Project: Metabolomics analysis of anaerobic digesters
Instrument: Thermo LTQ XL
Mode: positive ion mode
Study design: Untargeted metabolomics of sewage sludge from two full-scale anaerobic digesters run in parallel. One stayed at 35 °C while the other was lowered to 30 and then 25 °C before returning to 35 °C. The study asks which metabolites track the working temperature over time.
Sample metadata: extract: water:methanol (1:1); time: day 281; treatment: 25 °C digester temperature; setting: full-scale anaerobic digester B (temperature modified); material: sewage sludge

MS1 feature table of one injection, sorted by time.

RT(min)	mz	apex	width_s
12.25	324.062	1.2e4	6
12.27	96.921	5.8e4	39
12.27	288.117	2.4e4	30
12.27	90.091	1.7e4	29
12.27	324.077	1.6e4	19
12.27	388.036	1.3e4	9
12.28	611.355	1.8e4	50
12.28	331.081	1.4e4	26
12.28	164.105	1.1e4	13
12.30	428.055	2.4e4	19
12.30	186.998	1.8e4	13
12.31	77.071	1.9e4	38
12.31	164.113	1.8e4	11
12.31	375.250	1.4e4	31
12.31	391.284	9.2e3	6
12.33	697.522	1.6e4	11
12.37	136.940	3.9e5	4
12.37	359.265	1.4e4	32
12.39	76.075	2.3e4	16
12.39	234.917	1.0e4	8
12.40	165.109	4.1e4	7
12.40	508.332	1.3e4	7
12.40	276.901	1.0e4	7
12.42	82.026	2.7e4	19
12.42	286.103	1.2e4	6
12.42	162.112	1.2e4	10
12.42	269.101	1.2e4	11
12.43	308.089	2.2e4	29
12.45	136.940	4.1e5	5
12.45	130.158	5.1e4	34
12.45	80.948	4.3e4	12
12.45	118.086	1.9e4	9
12.46	287.117	2.5e5	113
12.46	325.073	9.0e4	31
12.46	286.120	3.8e4	23
12.46	104.995	2.0e4	14
12.46	205.081	1.8e4	13
12.46	114.091	1.4e4	4
12.46	220.941	1.0e4	21
12.48	138.938	3.8e4	49
12.48	162.951	1.2e4	8
12.49	286.099	1.4e4	6
12.49	240.015	1.0e4	8
12.50	286.122	3.1e4	33
12.50	114.892	1.1e4	10
12.50	244.954	1.1e4	7
12.52	451.150	2.1e4	16
12.52	595.197	1.6e4	35
12.52	121.974	1.2e4	11
12.53	158.012	1.7e4	21
12.53	611.354	1.6e4	75
12.53	62.981	1.2e4	11
12.53	546.399	9.0e3	14
12.55	136.940	4.0e5	9
12.55	286.107	2.8e4	5
12.55	214.083	1.1e4	16
12.58	268.097	4.0e4	11
12.58	194.643	1.0e4	83
12.59	288.117	2.7e4	30
12.59	451.646	1.9e4	19
12.59	384.082	1.5e4	5
12.59	459.635	1.3e4	5
12.59	286.129	1.2e4	6
12.61	64.019	9.9e3	10
12.62	178.125	3.7e4	52
12.62	473.339	1.6e4	16
12.62	140.068	1.3e4	8
12.62	270.001	9.2e3	12
12.64	450.649	5.2e4	24
12.64	594.204	2.5e4	42
12.64	132.101	1.8e4	27
12.64	201.026	1.7e4	43
12.64	77.071	1.3e4	8
12.64	243.287	1.2e4	7
12.64	114.091	1.1e4	11
12.65	136.940	3.8e5	10
12.65	288.110	1.5e5	105
12.65	123.091	1.4e5	26
12.65	80.948	4.3e4	11
12.67	219.097	2.6e4	12
12.67	286.106	2.5e4	15
12.67	106.971	1.2e4	11
12.67	146.093	1.1e4	21
12.68	173.078	9.0e3	8
12.70	118.086	1.9e4	8
12.70	294.929	1.3e4	6
12.70	274.274	1.1e4	23
12.70	144.927	1.1e4	18
12.70	158.985	1.0e4	22
12.71	286.122	2.1e4	6
12.73	165.109	5.8e4	19
12.73	508.332	1.0e4	24
12.74	382.028	2.2e4	40
12.74	310.185	1.1e4	16
12.76	178.125	3.6e4	10
12.76	82.026	2.9e4	20
12.76	368.051	1.2e4	9
12.76	179.035	1.2e4	6
12.76	243.287	1.1e4	12
12.76	217.105	1.0e4	9
12.77	308.103	3.1e4	12
12.77	212.087	2.7e4	69
12.77	449.216	2.1e4	51
12.77	338.967	1.2e4	7
12.77	305.157	1.2e4	21
12.77	345.165	9.5e3	9
12.79	187.107	1.2e4	7
12.80	344.167	2.1e5	50
12.80	326.067	6.0e4	50
12.80	458.635	2.5e4	38
12.80	594.206	2.1e4	30
12.80	289.113	1.7e4	24
12.80	308.105	1.3e4	16
12.81	165.109	6.9e4	8
12.81	346.163	1.6e4	25
12.81	320.094	1.6e4	7
12.81	324.076	1.3e4	24
12.81	464.306	1.1e4	7
12.83	65.012	1.2e4	9
12.84	288.203	4.7e4	18
12.84	258.110	2.7e4	9
12.84	205.082	1.4e4	16
12.87	101.071	3.0e4	25
12.87	269.100	1.1e4	24
12.87	546.399	1.1e4	21
12.89	286.099	1.5e4	20
12.89	164.116	1.1e4	5
12.89	325.050	1.1e4	22
12.90	507.328	4.7e4	23
12.90	345.170	2.6e4	28
12.90	82.026	1.9e4	4
12.93	88.075	9.1e4	189
12.93	81.988	6.3e4	113
12.93	64.015	3.2e4	12
12.93	286.107	3.2e4	5
12.93	164.107	2.9e4	20
12.93	268.102	2.1e4	10
12.95	64.016	4.3e4	8
12.95	286.120	3.8e4	39
12.95	324.063	1.5e4	6
12.98	325.073	9.7e4	17
12.99	165.109	8.8e4	10
12.99	311.095	9.9e3	14
13.01	74.096	9.3e4	38
13.01	326.068	5.6e4	26
13.01	90.091	1.1e4	38
13.02	286.106	3.0e4	15
13.02	459.137	1.0e4	20
13.04	118.086	2.7e4	12
13.05	82.026	2.5e4	9
13.05	502.373	1.3e4	8
13.05	79.992	1.0e4	8
13.05	207.159	9.3e3	9
13.07	420.279	1.1e4	24
13.08	77.071	1.8e4	43
13.08	124.095	1.5e4	49
13.08	193.143	1.1e4	15
13.08	166.113	9.5e3	12
13.10	164.107	2.8e4	10
13.10	146.093	1.5e4	29
13.10	267.172	1.2e4	11
13.11	178.125	4.6e4	26
13.11	222.152	1.4e4	73
13.11	391.284	1.0e4	12
13.13	463.302	3.6e4	43
13.13	164.116	1.5e4	7
13.13	375.250	1.1e4	34
13.13	64.001	1.0e4	25
13.13	362.026	9.5e3	12
13.14	180.978	1.4e5	26
13.14	170.128	3.3e4	23
13.14	310.099	1.6e4	20
13.14	117.113	1.4e4	21
13.14	311.095	1.4e4	15
13.17	364.091	3.0e4	63
13.17	80.948	2.7e4	12
13.17	268.099	2.5e4	7
13.17	268.103	2.5e4	28
13.17	217.105	1.2e4	35
13.17	324.062	1.0e4	11
13.20	130.159	6.0e4	45
13.20	286.122	2.8e4	39
13.20	82.945	1.2e4	18
13.20	289.113	1.2e4	17
13.21	359.240	1.0e4	36
13.21	391.225	9.1e3	12
13.23	325.073	6.4e4	13
13.23	286.107	2.9e4	9
13.23	261.131	1.0e4	12
13.24	178.125	4.8e4	26
13.24	567.328	2.7e4	34
13.24	546.399	1.4e4	22
13.26	204.141	2.3e4	29
13.26	112.896	1.7e4	7
13.26	331.234	1.2e4	15
13.27	164.107	3.8e4	12
13.27	78.955	9.5e3	10
13.29	384.082	1.7e4	20
13.29	120.968	1.3e4	9
13.29	151.096	1.1e4	20
